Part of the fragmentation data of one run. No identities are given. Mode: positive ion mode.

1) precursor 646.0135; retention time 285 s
120.0810 [16], 129.1020 [28], 159.0871 [16], 186.0882 [14], 215.1082 [19], 235.1127 [18], 610.5474 [15], 622.0219 [23], 629.8217 [18], 644.0088 [100]

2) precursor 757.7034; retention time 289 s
120.0791 [29], 129.1017 [100], 175.0938 [32], 226.1201 [37], 239.1509 [38], 240.1310 [39], 244.1251 [42], 362.1706 [32], 622.0216 [36], 757.7055 [48]

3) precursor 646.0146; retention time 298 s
175.0786 [12], 194.0918 [13], 198.0918 [14], 301.1795 [12], 347.3824 [13], 466.8348 [13], 541.3148 [14], 593.9565 [13], 635.8345 [14], 644.0048 [100]

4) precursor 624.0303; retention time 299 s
393.9691 [4], 413.9733 [2], 415.9716 [2], 455.9865 [4], 475.9921 [3], 477.9875 [6], 540.0051 [11], 558.0139 [4], 622.0291 [100], 624.0309 [2]

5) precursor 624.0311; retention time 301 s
393.9699 [3], 413.9746 [2], 455.9861 [2], 475.9928 [3], 477.9892 [5], 540.0048 [12], 541.0081 [2], 558.0162 [5], 622.0286 [100], 624.0331 [2]

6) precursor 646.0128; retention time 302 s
132.1014 [12], 136.0692 [14], 185.0875 [13], 213.0926 [14], 457.9590 [13], 485.8985 [12], 530.1856 [12], 532.2543 [11], 644.0107 [100], 646.0159 [16]

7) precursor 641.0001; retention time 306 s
110.0721 [48], 129.1013 [65], 211.1626 [41], 300.1351 [41], 424.1234 [40], 550.2433 [43], 562.0090 [44], 566.6364 [44], 602.0193 [100], 623.0246 [47]

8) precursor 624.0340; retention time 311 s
331.9531 [2], 393.9714 [3], 413.9779 [2], 455.9884 [3], 475.9930 [3], 477.9890 [6], 540.0052 [16], 558.0157 [5], 622.0286 [100], 624.0338 [3]

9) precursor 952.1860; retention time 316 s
129.1013 [78], 149.0732 [56], 187.1426 [42], 201.1226 [51], 215.1385 [80], 242.1479 [40], 260.1039 [100], 300.1187 [40], 344.1831 [39], 373.1904 [41]

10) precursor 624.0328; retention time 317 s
331.9513 [1], 393.9698 [3], 413.9750 [2], 455.9864 [2], 475.9921 [2], 477.9871 [5], 540.0051 [12], 558.0162 [4], 622.0293 [100], 624.0306 [3]

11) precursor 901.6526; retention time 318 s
110.0706 [32], 120.0775 [34], 129.1009 [100], 136.0734 [39], 225.0981 [28], 233.1639 [28], 240.0964 [39], 240.1323 [20], 257.1403 [20], 329.1483 [27]

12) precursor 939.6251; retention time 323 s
129.1000 [69], 149.0718 [65], 187.1415 [83], 215.1397 [39], 243.1292 [44], 260.1059 [100], 401.1616 [50], 668.8934 [42], 733.4526 [50], 890.8752 [53]

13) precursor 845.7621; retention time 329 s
120.0810 [31], 129.1016 [100], 187.1401 [38], 201.1209 [41], 215.1389 [36], 244.0847 [42], 260.1075 [78], 383.1533 [37], 604.8967 [32], 732.9612 [39]

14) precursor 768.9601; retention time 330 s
120.0790 [42], 129.1008 [100], 136.0751 [38], 149.0713 [23], 200.1379 [30], 201.1217 [33], 209.0938 [24], 215.1365 [34], 260.1041 [61], 373.1888 [25]

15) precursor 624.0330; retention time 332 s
393.9690 [3], 413.9738 [2], 415.9716 [2], 455.9876 [3], 475.9929 [2], 477.9880 [4], 540.0057 [13], 558.0158 [4], 622.0291 [100], 624.0316 [3]

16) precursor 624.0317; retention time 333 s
393.9705 [4], 413.9776 [2], 415.9727 [3], 455.9859 [3], 475.9935 [3], 477.9888 [5], 540.0047 [13], 558.0161 [6], 622.0286 [100], 624.0311 [3]

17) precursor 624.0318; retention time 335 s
393.9687 [3], 413.9743 [2], 415.9723 [2], 455.9880 [3], 475.9908 [4], 477.9885 [5], 540.0063 [14], 558.0149 [5], 622.0295 [100], 624.0334 [3]

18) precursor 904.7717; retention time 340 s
110.0669 [36], 120.0782 [55], 129.1032 [100], 159.0903 [29], 216.1312 [34], 240.0973 [49], 240.1349 [42], 245.0792 [27], 622.0207 [36], 787.4161 [32]

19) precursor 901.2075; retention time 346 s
110.0711 [40], 120.0833 [43], 129.1018 [100], 136.0763 [43], 219.0745 [39], 231.1294 [40], 243.1448 [52], 413.2102 [35], 626.3246 [56], 855.4277 [46]

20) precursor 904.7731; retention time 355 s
101.0693 [22], 129.1013 [35], 136.0747 [100], 155.0798 [21], 159.0902 [73], 184.1057 [21], 201.1212 [22], 300.1200 [26], 316.1504 [21], 413.2000 [22]

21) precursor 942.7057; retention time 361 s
120.0779 [100], 129.1017 [80], 136.0733 [28], 145.0963 [28], 159.0927 [28], 186.0834 [30], 197.1269 [65], 201.1194 [35], 212.1028 [40], 295.1372 [34]

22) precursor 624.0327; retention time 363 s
393.9690 [3], 413.9753 [2], 455.9873 [3], 475.9942 [3], 477.9874 [5], 540.0050 [13], 541.0073 [2], 558.0154 [6], 622.0283 [100], 624.0335 [3]

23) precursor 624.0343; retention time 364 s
393.9703 [3], 415.9731 [2], 455.9877 [3], 475.9925 [3], 477.9888 [5], 540.0057 [13], 541.0106 [2], 558.0155 [3], 622.0286 [100], 624.0300 [3]

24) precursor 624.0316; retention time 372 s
331.9509 [2], 393.9694 [3], 413.9761 [3], 455.9852 [3], 475.9937 [3], 477.9882 [5], 540.0043 [15], 558.0167 [5], 622.0283 [100], 624.0289 [2]

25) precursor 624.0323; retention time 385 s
393.9702 [3], 413.9760 [2], 415.9721 [2], 455.9861 [3], 475.9924 [3], 477.9887 [5], 540.0057 [12], 558.0148 [4], 622.0283 [100], 624.0317 [3]

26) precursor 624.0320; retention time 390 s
331.9536 [2], 393.9724 [3], 413.9785 [2], 455.9869 [3], 475.9920 [3], 477.9895 [5], 540.0043 [13], 558.0154 [4], 622.0285 [100], 624.0345 [3]

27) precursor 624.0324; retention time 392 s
393.9699 [3], 413.9754 [2], 455.9884 [3], 475.9955 [4], 477.9892 [5], 540.0054 [13], 541.0106 [2], 558.0159 [5], 622.0281 [100], 624.0340 [3]

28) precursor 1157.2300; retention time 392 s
103.0556 [37], 110.0692 [48], 120.0791 [100], 129.1016 [50], 136.0756 [55], 284.1225 [59], 364.1472 [27], 370.2018 [28], 550.0912 [35], 634.3151 [28]

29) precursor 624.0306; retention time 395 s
351.9603 [2], 393.9696 [3], 455.9867 [3], 475.9941 [3], 477.9879 [5], 540.0049 [14], 541.0083 [2], 558.0163 [5], 622.0277 [100], 624.0267 [3]

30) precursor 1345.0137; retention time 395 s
110.0694 [35], 120.0814 [100], 129.1018 [39], 136.0748 [46], 240.1328 [36], 258.1084 [38], 320.1333 [38], 687.3604 [52], 839.4196 [39], 925.7919 [47]

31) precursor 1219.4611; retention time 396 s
110.0704 [50], 120.0798 [100], 129.1017 [79], 159.0930 [34], 169.0958 [35], 191.1179 [44], 226.1200 [55], 226.1504 [36], 284.1182 [50], 694.3555 [42]

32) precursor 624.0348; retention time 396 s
393.9691 [4], 413.9770 [3], 455.9863 [4], 475.9923 [4], 477.9883 [7], 540.0054 [16], 541.0060 [3], 558.0137 [5], 622.0276 [100], 624.0323 [3]

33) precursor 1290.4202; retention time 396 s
110.0718 [44], 120.0804 [100], 121.0817 [36], 129.1000 [60], 183.1099 [27], 216.0967 [30], 284.1260 [39], 523.8869 [29], 546.2739 [27], 682.8629 [27]

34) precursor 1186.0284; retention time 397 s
120.0796 [100], 129.1020 [50], 136.0744 [41], 173.0935 [33], 185.1296 [27], 191.1218 [25], 256.1720 [26], 258.0990 [25], 636.8164 [27], 943.0287 [26]

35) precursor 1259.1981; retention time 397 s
110.0715 [38], 120.0801 [100], 129.1009 [81], 136.0734 [42], 169.0989 [41], 191.1212 [57], 352.2401 [36], 550.0901 [40], 694.3420 [40], 750.3505 [36]

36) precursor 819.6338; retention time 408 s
110.0689 [45], 120.0792 [44], 129.1023 [100], 130.0622 [31], 136.0744 [27], 155.0813 [23], 159.0924 [22], 201.1234 [22], 213.0875 [24], 229.1176 [22]

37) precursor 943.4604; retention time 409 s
120.0797 [53], 129.1016 [100], 136.0752 [54], 141.0980 [38], 159.0902 [50], 227.1002 [30], 235.0944 [35], 242.1840 [31], 615.2371 [32], 680.7681 [31]

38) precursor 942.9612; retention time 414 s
104.0556 [31], 120.0789 [95], 129.1021 [100], 136.0741 [84], 159.0894 [48], 171.1143 [37], 185.0970 [33], 201.1253 [41], 229.1195 [47], 355.2796 [32]

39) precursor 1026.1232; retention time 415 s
120.0817 [66], 129.0999 [100], 136.0751 [61], 141.1036 [41], 159.0922 [52], 201.1190 [60], 226.1548 [37], 355.1534 [37], 373.1884 [33], 622.0453 [35]

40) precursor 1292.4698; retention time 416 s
120.0801 [47], 129.1010 [23], 136.0764 [31], 216.0993 [23], 229.0845 [29], 244.0921 [100], 357.1380 [49], 357.1701 [30], 470.2198 [47], 487.2297 [24]

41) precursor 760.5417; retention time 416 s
110.0698 [42], 120.0783 [84], 129.1006 [100], 136.0742 [72], 159.0916 [70], 186.1225 [29], 187.1419 [36], 201.1218 [45], 211.1437 [30], 240.1293 [35]

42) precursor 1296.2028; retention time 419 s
120.0799 [43], 129.1013 [28], 136.0735 [21], 227.1012 [22], 229.0814 [27], 244.0930 [100], 246.1090 [54], 319.2002 [25], 357.1397 [54], 470.2241 [38]

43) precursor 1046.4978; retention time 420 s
120.0792 [46], 129.1011 [29], 136.0764 [47], 159.0806 [30], 227.1029 [43], 229.0878 [35], 235.1060 [30], 244.0943 [100], 246.1068 [44], 357.1359 [37]

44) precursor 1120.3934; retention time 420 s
120.0800 [48], 133.0598 [42], 136.0743 [35], 227.1037 [38], 229.0831 [60], 244.0924 [100], 246.1077 [54], 357.1413 [65], 470.2230 [46], 571.2749 [38]

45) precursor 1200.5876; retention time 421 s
114.0558 [21], 120.0807 [52], 129.1015 [20], 133.0609 [25], 229.0841 [45], 244.0920 [100], 246.1071 [47], 357.1407 [55], 470.2215 [36], 571.2682 [21]

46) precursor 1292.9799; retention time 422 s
226.0755 [36], 229.0829 [30], 244.0908 [100], 246.1093 [31], 357.1374 [64], 357.1740 [76], 358.1443 [36], 471.2254 [29], 571.2700 [27], 955.4531 [30]

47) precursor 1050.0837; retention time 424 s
120.0815 [64], 129.1019 [36], 133.0595 [28], 187.1412 [26], 227.1033 [29], 229.0808 [41], 244.0927 [93], 246.1107 [45], 357.1404 [100], 357.1743 [28]

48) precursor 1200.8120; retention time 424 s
120.0788 [41], 136.0751 [28], 227.0994 [38], 229.0804 [73], 229.1156 [26], 235.1079 [24], 244.0927 [100], 246.1097 [31], 357.1413 [65], 470.2246 [57]

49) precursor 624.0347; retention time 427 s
393.9702 [4], 413.9750 [3], 415.9726 [3], 455.9875 [3], 475.9944 [3], 477.9903 [6], 540.0042 [13], 558.0122 [5], 622.0283 [100], 624.0289 [4]

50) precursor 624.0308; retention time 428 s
393.9714 [4], 413.9744 [2], 415.9706 [2], 455.9871 [3], 475.9911 [3], 477.9881 [7], 540.0053 [13], 558.0163 [5], 622.0285 [100], 624.0309 [2]

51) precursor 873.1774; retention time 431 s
110.0693 [40], 120.0788 [76], 129.1019 [100], 136.0745 [74], 201.1216 [29], 211.1060 [25], 211.1435 [26], 228.1327 [28], 244.0900 [25], 244.1124 [24]

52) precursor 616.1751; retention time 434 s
315.1677 [6], 389.9885 [5], 413.8900 [7], 498.1547 [7], 532.2912 [5], 557.1606 [34], 558.1621 [13], 559.1604 [8], 614.1770 [9], 616.1720 [100]

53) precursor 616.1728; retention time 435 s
498.1509 [3], 528.1198 [3], 540.0035 [3], 542.1462 [3], 555.1642 [5], 557.1634 [38], 558.1621 [16], 559.1865 [8], 614.1820 [7], 616.1741 [100]

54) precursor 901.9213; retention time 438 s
110.0692 [32], 120.0795 [99], 129.0999 [100], 136.0749 [67], 137.0762 [36], 159.0912 [67], 186.0870 [31], 199.1071 [31], 211.1434 [26], 230.1175 [27]

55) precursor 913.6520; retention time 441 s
110.0706 [41], 120.0799 [100], 129.1014 [72], 136.0755 [51], 167.0808 [26], 183.1498 [33], 198.1304 [29], 215.1391 [27], 226.1185 [34], 244.0921 [32]

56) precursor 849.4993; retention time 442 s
110.0690 [40], 120.0818 [59], 129.1006 [100], 130.0653 [39], 136.0756 [49], 173.0910 [39], 183.1489 [36], 203.1105 [32], 228.1343 [33], 243.1283 [34]

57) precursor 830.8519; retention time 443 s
120.0810 [86], 129.1020 [100], 136.0744 [84], 159.0890 [37], 183.1484 [36], 215.1341 [35], 244.0949 [51], 315.1317 [38], 327.1676 [37], 737.3982 [39]

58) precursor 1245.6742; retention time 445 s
120.0786 [75], 314.1158 [73], 326.1681 [94], 574.3154 [72], 737.3776 [100], 741.3308 [64], 850.4680 [60], 963.5626 [55], 1034.5803 [86], 1035.5975 [70]

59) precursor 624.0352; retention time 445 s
331.9522 [2], 393.9695 [3], 413.9754 [2], 475.9934 [4], 477.9886 [6], 540.0045 [12], 541.0044 [2], 558.0139 [5], 622.0283 [100], 624.0292 [2]

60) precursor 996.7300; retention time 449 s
120.0794 [100], 136.0750 [85], 183.1480 [58], 244.0925 [47], 314.1138 [47], 315.1282 [52], 326.1702 [57], 574.3229 [38], 737.3809 [62], 850.4642 [40]

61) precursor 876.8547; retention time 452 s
110.0701 [42], 120.0786 [55], 129.1041 [100], 136.0736 [53], 169.1316 [39], 183.1146 [32], 226.1217 [31], 227.0653 [31], 251.1017 [29], 622.0241 [39]

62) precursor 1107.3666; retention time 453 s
120.0793 [88], 136.0744 [59], 260.1987 [55], 315.1234 [57], 326.1726 [100], 355.2312 [59], 429.1749 [61], 737.3817 [73], 850.4539 [98], 963.5467 [61]

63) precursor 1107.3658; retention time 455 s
120.0798 [85], 136.0749 [100], 326.1693 [78], 454.2256 [77], 737.3801 [92], 850.4677 [79], 851.4739 [62], 963.5476 [55], 1034.5826 [59], 1035.6005 [50]

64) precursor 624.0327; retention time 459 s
393.9696 [3], 415.9701 [2], 455.9862 [3], 475.9944 [2], 477.9888 [5], 540.0045 [12], 541.0059 [2], 558.0154 [4], 622.0285 [100], 624.0320 [2]

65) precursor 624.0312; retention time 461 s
331.9516 [2], 393.9692 [4], 415.9695 [3], 455.9877 [3], 475.9926 [3], 477.9881 [5], 540.0043 [13], 558.0157 [5], 622.0281 [100], 624.0318 [3]

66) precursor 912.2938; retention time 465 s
110.0697 [31], 120.0810 [30], 129.1010 [100], 159.0932 [47], 173.1334 [27], 217.1328 [29], 311.1234 [25], 325.1914 [33], 527.2802 [39], 576.3025 [25]

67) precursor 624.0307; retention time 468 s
393.9693 [2], 413.9748 [3], 415.9722 [2], 455.9845 [3], 475.9923 [3], 477.9892 [6], 540.0042 [12], 558.0156 [4], 622.0287 [100], 624.0357 [3]

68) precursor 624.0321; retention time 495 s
393.9713 [4], 413.9749 [3], 455.9865 [3], 475.9933 [3], 477.9900 [5], 540.0050 [14], 541.0084 [2], 558.0134 [5], 622.0292 [100], 624.0318 [2]

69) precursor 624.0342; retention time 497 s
393.9703 [3], 413.9772 [4], 415.9729 [3], 455.9854 [2], 475.9912 [3], 477.9873 [5], 540.0051 [13], 558.0126 [6], 622.0291 [100], 624.0323 [3]

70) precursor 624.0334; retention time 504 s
351.9564 [2], 393.9698 [2], 413.9769 [2], 455.9870 [2], 475.9905 [2], 477.9892 [5], 540.0060 [14], 558.0168 [4], 622.0286 [100], 624.0358 [3]

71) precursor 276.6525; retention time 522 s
104.1062 [61], 112.9915 [36], 113.9928 [36], 118.9180 [32], 136.9320 [46], 162.9490 [61], 180.9547 [49], 181.0256 [34], 184.0724 [100], 192.9576 [30]

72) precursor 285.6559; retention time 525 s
104.1055 [22], 112.9904 [42], 118.9222 [24], 136.9308 [33], 154.9431 [32], 162.9471 [23], 180.9568 [21], 184.0736 [100], 192.9576 [25], 198.9650 [19]

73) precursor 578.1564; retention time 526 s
104.1057 [100], 162.9470 [63], 184.0716 [30], 295.1941 [40], 296.0550 [26], 448.7979 [30], 467.2138 [27], 478.2648 [36], 500.2213 [25], 534.2884 [40]

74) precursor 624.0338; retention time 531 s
393.9718 [3], 415.9711 [2], 455.9889 [2], 475.9919 [3], 477.9899 [4], 540.0054 [13], 541.0010 [2], 558.0152 [4], 622.0293 [100], 624.0302 [2]

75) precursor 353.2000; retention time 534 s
184.9825 [18], 212.0459 [13], 216.0407 [14], 306.3727 [14], 317.1754 [49], 318.1806 [14], 326.8456 [13], 335.1898 [100], 336.1975 [14], 353.1994 [16]

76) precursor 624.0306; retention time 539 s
331.9539 [2], 393.9711 [2], 413.9749 [3], 455.9857 [2], 475.9917 [3], 477.9883 [4], 540.0048 [13], 558.0168 [4], 622.0285 [100], 624.0336 [3]

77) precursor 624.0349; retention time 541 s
393.9671 [3], 413.9772 [3], 415.9719 [2], 455.9878 [4], 475.9908 [4], 477.9901 [4], 540.0045 [13], 558.0178 [4], 622.0287 [100], 624.0337 [4]

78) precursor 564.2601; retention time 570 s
136.9276 [16], 228.9830 [33], 459.2192 [27], 468.2156 [16], 477.2277 [100], 495.2361 [33], 496.2418 [17], 534.2529 [19], 561.3868 [34], 562.4047 [45]

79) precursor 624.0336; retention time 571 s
393.9692 [4], 415.9694 [3], 455.9884 [3], 475.9925 [3], 477.9875 [7], 540.0067 [15], 541.0070 [3], 558.0142 [5], 622.0288 [100], 624.0314 [3]

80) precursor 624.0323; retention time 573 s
393.9698 [3], 413.9736 [2], 415.9727 [3], 455.9892 [2], 475.9915 [4], 477.9904 [5], 540.0045 [16], 558.0173 [5], 622.0286 [100], 624.0301 [3]

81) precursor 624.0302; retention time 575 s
393.9698 [3], 413.9755 [2], 415.9726 [3], 455.9867 [2], 475.9924 [3], 477.9873 [5], 540.0049 [12], 558.0141 [4], 622.0285 [100], 624.0366 [3]

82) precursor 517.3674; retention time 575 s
175.1394 [11], 256.1340 [11], 342.1133 [10], 354.8636 [11], 361.8333 [10], 415.8280 [11], 426.9523 [11], 464.0530 [12], 479.3081 [11], 517.3657 [100]

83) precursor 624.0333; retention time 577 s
331.9532 [3], 393.9717 [3], 415.9733 [2], 455.9853 [3], 475.9928 [3], 477.9887 [5], 540.0061 [17], 558.0150 [4], 622.0288 [100], 624.0332 [2]

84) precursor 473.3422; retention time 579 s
145.9890 [9], 159.1200 [10], 173.1444 [11], 196.9083 [10], 302.8191 [9], 337.2571 [11], 353.8597 [9], 367.1414 [9], 401.4062 [11], 473.3417 [100]

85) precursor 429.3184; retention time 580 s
179.9205 [12], 205.9036 [11], 291.9505 [10], 311.9822 [12], 340.0586 [13], 346.9565 [11], 353.8747 [11], 359.0487 [12], 366.0402 [11], 429.3162 [100]

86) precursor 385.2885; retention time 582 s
163.0096 [12], 229.9206 [12], 254.8428 [11], 269.0527 [13], 288.9048 [14], 299.1858 [12], 301.0088 [11], 303.6684 [14], 339.2253 [11], 385.2896 [100]

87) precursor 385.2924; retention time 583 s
233.9305 [11], 235.9866 [12], 267.9375 [13], 268.9059 [12], 294.9336 [14], 310.0065 [12], 324.3286 [13], 339.2226 [17], 342.6585 [11], 385.2931 [100]

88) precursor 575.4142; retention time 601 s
184.0687 [21], 321.9991 [9], 381.7676 [9], 393.3313 [13], 406.6628 [10], 459.2598 [9], 472.4684 [9], 490.1641 [9], 518.9326 [9], 575.4083 [100]

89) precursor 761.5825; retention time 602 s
110.0737 [25], 120.0805 [15], 180.1129 [16], 184.0724 [100], 210.1289 [13], 423.2312 [13], 467.7135 [15], 482.7068 [13], 508.8855 [13], 580.2197 [16]

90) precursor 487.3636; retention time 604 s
167.0853 [10], 179.0195 [11], 294.0799 [12], 318.8855 [10], 349.0469 [10], 364.1277 [10], 384.3580 [10], 389.1604 [11], 425.2028 [11], 487.3564 [100]

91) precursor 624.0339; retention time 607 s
393.9725 [2], 413.9777 [2], 415.9696 [2], 455.9849 [3], 475.9906 [4], 477.9901 [5], 540.0054 [12], 558.0163 [4], 622.0285 [100], 624.0353 [3]

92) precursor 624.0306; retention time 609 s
393.9717 [3], 413.9777 [3], 415.9726 [3], 455.9883 [4], 475.9929 [4], 477.9899 [5], 540.0065 [15], 558.0171 [5], 622.0290 [100], 624.0349 [3]

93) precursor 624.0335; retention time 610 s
393.9712 [2], 413.9767 [2], 415.9699 [2], 455.9872 [2], 477.9855 [4], 540.0047 [12], 541.0059 [2], 558.0158 [4], 622.0287 [100], 624.0337 [3]

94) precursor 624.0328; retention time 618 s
331.9538 [1], 393.9678 [4], 413.9773 [2], 455.9857 [3], 475.9936 [3], 477.9904 [5], 540.0056 [12], 558.0165 [4], 622.0291 [100], 624.0351 [2]

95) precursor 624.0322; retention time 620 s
331.9534 [2], 393.9718 [2], 415.9724 [2], 455.9867 [2], 475.9945 [3], 477.9877 [5], 540.0054 [15], 558.0174 [4], 622.0283 [100], 624.0331 [3]

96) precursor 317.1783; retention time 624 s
97.9627 [14], 105.0036 [10], 128.9842 [17], 154.0324 [10], 158.9343 [10], 181.0577 [9], 203.0436 [10], 209.0484 [10], 269.2031 [10], 317.1783 [100]

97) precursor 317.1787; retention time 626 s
105.0684 [7], 110.9743 [13], 154.0273 [10], 158.0214 [6], 209.0839 [9], 227.0972 [7], 261.1086 [9], 279.1270 [6], 315.1585 [8], 317.1768 [100]

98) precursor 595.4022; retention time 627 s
301.1956 [5], 302.2055 [2], 303.1832 [2], 317.1782 [100], 317.2456 [3], 318.1808 [20], 319.1765 [6], 335.1891 [59], 336.1910 [9], 341.1870 [4]

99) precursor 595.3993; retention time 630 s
133.0995 [11], 273.0734 [7], 301.2011 [7], 317.1790 [100], 318.1827 [22], 335.1878 [55], 337.2007 [8], 341.1828 [15], 421.0354 [7], 452.2074 [7]

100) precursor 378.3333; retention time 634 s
107.0841 [33], 115.0567 [15], 187.1434 [20], 209.1462 [15], 289.2506 [37], 313.2001 [27], 317.1794 [16], 331.2151 [17], 355.2014 [17], 378.3310 [100]

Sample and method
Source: Mus musculus
MS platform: maXis
Study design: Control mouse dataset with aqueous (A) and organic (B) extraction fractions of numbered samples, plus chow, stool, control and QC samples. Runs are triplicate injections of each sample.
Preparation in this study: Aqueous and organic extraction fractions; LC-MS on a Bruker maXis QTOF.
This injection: extract: aqueous
Project: Mouse dataset
Keywords: Mouse
